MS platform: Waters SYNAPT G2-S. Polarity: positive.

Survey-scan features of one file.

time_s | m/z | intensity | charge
1000 | 551.3268 | 6.1e2 | -
1000 | 228.2322 | 4.7e2 | -
1000 | 162.0909 | 4.5e2 | -
1003 | 615.1793 | 6.8e2 | -
1003 | 697.6546 | 6.0e2 | -
1003 | 235.1812 | 5.9e2 | -
1003 | 839.2328 | 4.2e2 | -
1003 | 298.0453 | 4.2e2 | -
1003 | 343.3089 | 4.0e2 | -
1007 | 195.1127 | 6.3e2 | -
1007 | 355.2164 | 6.2e2 | -
1007 | 151.0967 | 5.9e2 | -
1007 | 846.7434 | 5.5e2 | -
1007 | 281.0995 | 4.0e2 | -
1012 | 328.2060 | 5.5e2 | -
1012 | 239.1752 | 4.7e2 | -
1015 | 816.6575 | 6.1e2 | -
1020 | 818.6630 | 6.9e2 | -
1020 | 354.2834 | 6.6e2 | -
1020 | 829.6768 | 6.1e2 | -
1020 | 848.7550 | 6.1e2 | -
1020 | 794.7251 | 5.8e2 | -
1020 | 270.3149 | 5.7e2 | -
1020 | 746.5539 | 4.7e2 | -
1024 | 269.2670 | 6.0e2 | -
1024 | 376.2582 | 5.3e2 | -
1024 | 299.1604 | 5.2e2 | -
1024 | 601.5154 | 4.4e2 | -
1024 | 207.1226 | 4.3e2 | -
1024 | 846.7531 | 4.2e2 | -
1024 | 196.1703 | 4.2e2 | -
1029 | 520.1363 | 6.8e2 | -
1029 | 252.1956 | 6.5e2 | -
1029 | 797.7411 | 6.3e2 | -
1029 | 179.1184 | 5.6e2 | -
1029 | 614.4819 | 5.0e2 | -
1029 | 678.4734 | 4.4e2 | -
1032 | 701.4085 | 5.8e2 | -
1032 | 696.4341 | 5.7e2 | -
1032 | 833.6314 | 5.6e2 | -
